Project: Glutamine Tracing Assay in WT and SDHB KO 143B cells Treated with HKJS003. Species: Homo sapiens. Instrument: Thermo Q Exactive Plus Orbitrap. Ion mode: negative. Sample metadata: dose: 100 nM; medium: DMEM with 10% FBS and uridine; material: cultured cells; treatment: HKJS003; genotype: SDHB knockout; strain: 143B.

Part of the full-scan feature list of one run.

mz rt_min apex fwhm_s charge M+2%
269.116 8.74 7.1e4 6 - -
508.125 8.74 5.6e4 14 - -
331.069 8.74 5.6e4 3 - -
495.158 8.74 4.6e4 8 - -
350.046 8.74 4.5e4 3 - -
374.104 8.74 4.5e4 4 - -
231.088 8.74 4.4e4 7 - -
320.098 8.74 2.0e5 10 - -
327.109 8.74 1.7e5 11 1 -
227.165 8.74 6.0e4 11 - -
309.132 8.74 5.7e4 7 - -
468.130 8.74 5.2e4 10 - -
258.100 8.74 5.0e4 8 - -
190.073 8.76 3.6e5 26 - -
185.082 8.76 3.5e5 7 - -
131.047 8.76 3.3e5 11 - -
225.089 8.76 3.3e5 3 - -
201.078 8.76 3.2e5 16 - -
135.055 8.76 3.2e5 17 - -
213.089 8.76 3.1e5 8 - -
135.067 8.76 2.9e5 21 - -
228.089 8.76 2.7e5 4 - -
196.062 8.76 2.7e5 7 - -
158.046 8.76 2.6e5 26 - -
137.039 8.76 2.6e5 6 - -
108.038 8.76 2.3e5 52 - -
119.060 8.76 2.2e5 34 - -
191.019 8.76 2.2e5 27 - -
211.073 8.76 2.1e5 7 - -
158.071 8.76 2.0e5 8 - -
158.035 8.76 1.9e5 24 - -
156.056 8.76 1.9e5 23 - -
204.089 8.76 1.8e5 24 - -
243.100 8.76 1.7e5 3 - -
237.089 8.76 1.7e5 4 - -
162.078 8.76 1.6e5 24 - -
240.089 8.76 1.6e5 4 - -
230.105 8.76 1.5e5 3 - -
226.073 8.76 1.5e5 4 - -
255.100 8.76 1.5e5 10 - -
199.073 8.76 1.4e5 37 - -
229.084 8.76 1.3e5 10 - -
188.093 8.76 1.3e5 8 - -
224.094 8.76 1.2e5 4 - -
215.068 8.76 1.2e5 6 - -
218.068 8.76 1.2e5 8 - -
227.105 8.76 1.1e5 4 - -
253.084 8.76 1.1e5 4 - -
242.105 8.76 1.1e5 10 - -
244.084 8.76 1.1e5 4 - -
223.073 8.76 1.1e5 4 - -
257.116 8.76 1.1e5 4 - -
252.101 8.76 1.1e5 4 - -
246.100 8.76 1.0e5 4 - -
267.100 8.76 1.0e5 4 - -
264.100 8.76 9.4e4 4 - -
282.111 8.76 9.0e4 7 - -
271.095 8.76 8.8e4 4 - -
117.029 8.76 8.8e4 16 - -
296.127 8.76 8.4e4 4 - -
280.096 8.76 8.3e4 4 - -
278.116 8.76 8.2e4 4 - -
266.116 8.76 8.1e4 7 - -
260.116 8.76 7.8e4 4 - -
281.116 8.76 7.4e4 4 - -
342.086 8.76 7.3e4 7 - -
222.078 8.76 7.2e4 4 - -
276.101 8.76 7.1e4 4 - -
227.068 8.76 7.1e4 4 - -
294.112 8.76 7.0e4 4 - -
279.100 8.76 7.0e4 4 - -
322.092 8.76 6.9e4 11 - -
239.068 8.76 6.6e4 4 - -
233.068 8.76 6.4e4 4 - -
262.095 8.76 5.9e4 6 - -
256.096 8.76 5.8e4 4 - -
229.073 8.76 5.6e4 6 - -
326.100 8.76 5.6e4 8 - -
238.109 8.76 5.5e4 6 - -
324.104 8.76 5.4e4 10 - -
224.057 8.76 5.4e4 6 - -
250.085 8.76 5.3e4 4 - -
253.121 8.76 5.2e4 4 - -
234.099 8.76 5.1e4 4 - -
189.018 8.76 5.1e4 6 - -
254.105 8.76 5.0e4 6 - -
286.106 8.76 5.0e4 4 - -
362.151 8.76 4.9e4 11 - -
397.115 8.77 1.0e5 7 - -
323.109 8.77 4.4e4 10 - -
335.126 8.79 2.7e5 10 - -
134.063 8.79 1.1e5 10 - -
138.019 8.79 1.1e5 34 - -
152.081 8.79 9.9e4 10 - -
223.028 8.79 9.2e4 4 - -
119.034 8.79 7.8e4 21 - -
329.112 8.79 1.0e5 10 - -
164.082 8.81 1.5e5 56 - -
116.034 8.81 1.3e5 68 - -
175.091 8.81 1.2e5 10 - -
118.032 8.81 1.1e5 7 - -
242.080 8.81 6.1e4 19 - -
267.072 8.81 5.2e4 11 - -
152.066 8.83 2.6e5 10 - -
154.027 8.83 1.7e5 13 - -
330.109 8.83 5.9e4 7 - -
118.026 8.83 5.6e4 10 - -
115.014 8.86 2.6e5 14 - -
132.019 8.86 1.8e5 10 - -
343.091 8.86 1.7e5 11 - -
104.024 8.86 1.5e5 9 - -
92.032 8.86 7.9e4 11 - -
165.018 8.86 6.7e4 14 - -
246.100 8.86 5.8e4 4 - -
356.111 8.86 5.8e4 10 - -
220.032 8.86 5.7e4 7 - -
142.050 8.88 1.2e5 24 - -
226.048 8.88 7.9e4 11 - -
88.003 8.88 6.9e4 63 - -
97.028 8.88 6.8e4 10 - -
243.075 8.88 6.4e4 13 - -
411.131 8.88 5.7e4 10 - -
125.023 8.88 5.0e4 6 - -
300.049 8.88 1.5e5 16 - -
115.003 8.90 3.0e5 20 - -
94.003 8.90 2.9e5 10 - -
138.066 8.90 2.7e5 11 - -
91.043 8.90 2.4e5 11 - -
138.030 8.90 2.2e5 14 - -
134.071 8.90 2.2e5 16 - -
123.019 8.90 2.1e5 24 - -
139.050 8.90 2.0e5 14 - -
161.082 8.90 1.9e5 16 - -
218.035 8.90 1.9e5 11 - -
195.033 8.90 1.8e5 37 - -
165.077 8.90 1.4e5 16 - -
427.126 8.90 1.4e5 10 - -
191.093 8.90 1.4e5 20 - -
98.035 8.90 1.4e5 17 - -
169.051 8.90 1.4e5 16 - -
357.155 8.90 1.3e5 7 1 -
127.014 8.90 1.1e5 49 - -
84.019 8.90 1.1e5 10 - -
126.055 8.90 9.8e4 49 - -
176.082 8.90 9.7e4 14 - -
176.057 8.90 9.5e4 13 - -
98.973 8.90 8.7e4 11 - -
155.045 8.90 8.1e4 7 - -
96.965 8.90 7.8e4 7 - -
118.950 8.90 7.4e4 11 - -
141.066 8.90 7.2e4 7 - -
365.125 8.90 7.2e4 10 - -
201.089 8.90 7.2e4 13 - -
215.093 8.90 7.0e4 10 - -
76.987 8.90 7.0e4 6 - -
108.032 8.90 6.9e4 10 - -
212.057 8.90 6.7e4 9 - -
301.046 8.90 6.6e4 17 - -
123.992 8.90 6.5e4 6 - -
226.084 8.90 5.6e4 4 - -
240.100 8.90 5.4e4 6 - -
226.109 8.90 5.4e4 6 - -
149.082 8.90 5.1e4 6 - -
112.998 8.90 4.9e4 13 - -
229.073 8.90 4.4e4 4 - -
90.046 8.93 3.5e5 11 - -
76.003 8.93 3.1e5 9 - -
166.061 8.93 2.2e5 24 - -
117.020 8.93 2.1e5 7 - -
120.019 8.93 2.0e5 17 - -
118.013 8.93 1.9e5 11 - -
174.078 8.93 1.7e5 21 - -
96.055 8.93 1.7e5 10 - -
140.046 8.93 1.5e5 10 - -
119.016 8.93 1.5e5 14 - -
200.057 8.93 1.4e5 23 - -
126.030 8.93 1.1e5 20 - -
115.050 8.93 9.1e4 7 - -
180.077 8.93 9.0e4 7 - -
218.104 8.93 8.7e4 14 - -
94.040 8.93 8.6e4 7 - -
162.030 8.93 8.2e4 9 - -
158.054 8.93 8.0e4 6 - -
187.097 8.93 7.9e4 40 - -
167.057 8.93 7.9e4 17 - -
117.068 8.93 7.9e4 23 - -
117.045 8.93 7.9e4 17 - -
190.062 8.93 7.7e4 14 - -
153.030 8.93 7.5e4 45 - -
126.019 8.93 7.1e4 9 - -
272.054 8.93 6.4e4 11 - -
222.099 8.93 5.0e4 7 - -
731.257 8.93 5.0e4 6 - -
144.110 8.93 4.5e4 6 - -
548.192 8.96 2.1e5 10 1 -
121.028 8.97 3.4e5 19 - -
449.108 8.97 6.9e4 13 1 -
96.972 8.97 5.3e4 6 - -
223.097 8.97 5.3e4 6 - -
354.073 8.97 5.0e4 10 - -
242.944 8.97 4.3e4 10 - -
103.998 9.00 8.6e4 19 - -
217.083 9.00 8.4e4 16 - -
269.089 9.00 6.6e4 7 - -
133.013 9.00 6.0e4 7 - -
111.044 9.00 5.3e4 6 - -
149.035 9.02 1.9e5 7 - -
255.100 9.02 1.3e5 3 - -
107.037 9.02 1.2e5 6 - -
230.068 9.02 9.7e4 20 - -
162.030 9.02 9.5e4 19 - -
232.084 9.02 8.6e4 13 - -
220.083 9.02 6.8e4 4 - -
247.094 9.02 6.5e4 9 - -
133.065 9.02 6.1e4 13 - -
238.085 9.02 5.3e4 4 - -
252.110 9.02 5.3e4 7 - -
155.070 9.02 4.8e4 6 - -
221.067 9.02 4.6e4 11 - -
234.100 9.02 4.6e4 4 - -
158.081 9.02 4.5e4 17 - -
233.078 9.03 8.8e4 6 - -
190.017 9.05 2.8e5 14 - -
103.039 9.05 2.4e5 17 - -
256.020 9.05 1.7e5 6 - -
113.060 9.05 8.2e4 33 - -
251.004 9.05 8.0e4 7 - -
115.050 9.05 7.3e4 35 - -
173.118 9.05 6.2e4 13 - -
137.986 9.05 5.4e4 10 - -
255.024 9.05 5.3e4 7 - -
155.045 9.05 5.0e4 6 - -
333.998 9.05 9.4e4 7 - -
328.981 9.05 4.3e4 9 - -
259.023 9.07 1.3e5 9 - -
393.095 9.07 9.8e4 11 1 -
427.020 9.07 9.3e4 11 - -
415.077 9.07 6.8e4 10 - -
278.034 9.07 6.5e4 7 - -
260.024 9.07 4.9e4 13 - -
213.149 9.07 4.6e4 14 - -
576.161 9.07 5.9e4 10 1 -
89.042 9.09 2.4e5 14 - -
154.050 9.09 1.9e5 13 - -
429.013 9.09 1.1e5 11 - -
428.016 9.09 9.9e4 11 - -
123.036 9.09 9.0e4 13 - -
188.093 9.09 8.7e4 20 - -
136.039 9.09 6.6e4 16 - -
264.946 9.09 5.8e4 17 - -
221.104 9.09 4.6e4 4 - -
232.010 9.10 1.4e5 11 - -
73.028 9.12 3.2e5 19 - -
103.021 9.12 2.5e5 13 - -
192.017 9.12 2.0e5 9 - -
130.022 9.12 1.2e5 13 - -
273.038 9.12 1.1e5 16 - -
154.086 9.12 1.1e5 45 - -
202.945 9.12 6.5e4 16 - -
127.039 9.12 5.4e4 7 - -
314.042 9.12 1.7e5 10 1 -
303.535 9.12 1.2e5 11 - -
607.114 9.12 9.3e4 10 - -
421.065 9.12 5.8e4 9 - -
322.045 9.14 1.8e5 10 - -
317.028 9.14 9.6e4 9 - -
199.133 9.14 7.0e4 42 - -
789.141 9.14 7.0e4 10 1 -
304.537 9.14 4.3e4 9 2 -
323.029 9.15 2.3e5 12 - -
613.084 9.15 8.0e4 13 1 -
99.008 9.17 1.1e5 16 - -
684.052 9.17 8.7e4 10 1 -
180.077 9.17 8.3e4 6 - -
380.027 9.17 7.5e4 7 - -
126.019 9.17 6.4e4 10 - -
345.023 9.17 5.4e4 10 - -
169.123 9.17 4.5e4 6 - -
304.036 9.17 2.0e5 11 - -
408.008 9.17 5.8e4 10 - -
402.994 9.17 5.2e4 9 - -
493.027 9.17 5.0e4 10 1 -
132.039 9.19 7.4e4 10 - -
755.075 9.19 7.0e4 7 - -
159.102 9.19 6.3e4 13 - -
352.057 9.19 6.0e4 12 - -
495.183 9.19 2.8e5 9 1 -
509.198 9.19 1.7e5 10 1 -
360.016 9.19 1.1e5 12 1 -
613.140 9.19 8.5e4 12 - -
628.057 9.21 3.0e5 15 1 -
614.138 9.21 2.4e5 12 - -
189.041 9.21 6.4e4 19 - -
83.013 9.21 5.3e4 26 - -
508.987 9.21 5.1e4 6 - -
77.968 9.21 4.4e4 12 - -
481.167 9.22 3.3e5 10 1 -
467.151 9.22 1.3e5 10 1 -
380.945 9.22 1.1e5 7 - -
631.060 9.22 7.9e4 14 - -
248.957 9.22 7.3e4 7 - -
155.035 9.24 1.3e5 29 - -
98.035 9.24 1.2e5 27 - -
357.000 9.24 1.0e5 8 - -
123.030 9.24 7.7e4 14 - -
131.044 9.24 6.5e4 10 - -
173.118 9.24 6.0e4 12 - -
144.110 9.24 5.8e4 30 - -
254.105 9.24 4.4e4 9 - -
125.023 9.24 4.4e4 6 - -
615.137 9.24 1.1e5 13 - -
630.059 9.24 5.8e4 14 - -
416.967 9.24 5.7e4 7 - -
346.894 9.24 4.4e4 6 - -
399.010 9.26 2.0e5 6 1 -
174.946 9.26 1.6e5 12 - -
228.957 9.26 9.9e4 9 - -
190.972 9.26 7.5e4 9 - -
111.008 9.26 7.4e4 19 - -
269.916 9.26 5.6e4 9 - -
315.013 9.26 5.0e4 9 - -
320.029 9.27 2.4e5 6 - -
258.039 9.27 2.0e5 10 - -
324.946 9.27 1.2e5 7 - -
482.089 9.27 5.5e4 7 - -
169.051 9.29 1.4e5 25 - -
230.104 9.29 1.3e5 3 - -
182.047 9.29 1.1e5 30 - -
242.105 9.29 1.1e5 10 - -
173.008 9.29 1.1e5 12 - -
176.057 9.29 1.1e5 30 - -
481.092 9.29 1.1e5 7 - -
94.992 9.29 1.0e5 46 - -
232.084 9.29 9.8e4 3 - -
220.084 9.29 9.2e4 4 - -
126.030 9.29 8.2e4 25 - -
215.093 9.29 7.7e4 25 - -
476.075 9.29 7.6e4 7 1 -
172.070 9.29 7.4e4 25 - -
281.116 9.29 7.4e4 9 - -
227.068 9.29 6.8e4 4 - -
115.029 9.29 6.8e4 9 - -
282.111 9.29 6.1e4 16 - -
192.077 9.29 6.0e4 6 - -
162.041 9.29 5.7e4 12 - -
129.031 9.29 5.2e4 6 - -
222.078 9.29 5.1e4 10 - -
235.074 9.29 4.9e4 6 - -
264.101 9.29 4.9e4 6 - -
256.085 9.29 4.7e4 4 - -
234.100 9.29 4.6e4 12 - -
221.104 9.29 4.3e4 4 - -
238.085 9.29 4.3e4 9 - -
259.064 9.29 1.0e5 10 - -
152.034 9.31 1.6e5 12 - -
203.068 9.31 1.3e5 22 - -
445.123 9.31 9.9e4 6 1 -
450.140 9.31 5.6e4 7 - -
130.094 9.31 4.5e4 9 - -
286.132 9.31 8.9e4 11 - -
233.078 9.33 2.0e5 12 - -
172.012 9.33 1.8e5 12 - -
249.956 9.33 8.1e4 7 - -
287.129 9.33 7.0e4 23 - -
117.045 9.33 6.6e4 26 - -
97.028 9.33 5.7e4 19 - -
120.011 9.33 5.3e4 10 - -
165.018 9.33 5.0e4 17 - -
231.027 9.33 5.0e4 13 - -
139.974 9.33 4.5e4 9 - -
104.033 9.36 3.5e5 12 - -
239.016 9.36 2.0e5 12 - -
230.015 9.36 6.5e4 20 - -
171.040 9.36 5.9e4 10 - -
204.963 9.36 5.4e4 6 - -
373.899 9.36 4.6e4 10 - -
235.009 9.36 4.5e4 7 - -
138.979 9.36 4.4e4 6 - -
232.953 9.36 5.6e4 9 - -
210.078 9.38 2.4e5 57 - -
229.083 9.38 1.7e5 14 - -
199.062 9.38 1.3e5 50 - -
137.046 9.38 8.8e4 25 - -
203.057 9.38 8.5e4 20 - -
306.990 9.38 8.0e4 16 - -
278.135 9.38 7.6e4 7 - -
218.068 9.38 7.2e4 25 - -
212.005 9.38 6.2e4 9 - -
167.057 9.38 6.2e4 14 - -
122.966 9.38 5.5e4 9 - -
174.041 9.38 5.3e4 16 - -
164.065 9.38 5.1e4 9 - -
349.993 9.38 4.9e4 12 - -
135.039 9.38 4.6e4 13 - -
262.131 9.39 7.3e4 11 - -
257.115 9.41 1.6e5 10 1 -
302.124 9.41 1.4e5 8 - -
74.992 9.41 1.1e5 39 - -
281.139 9.41 7.7e4 10 - -
80.010 9.41 7.5e4 47 - -
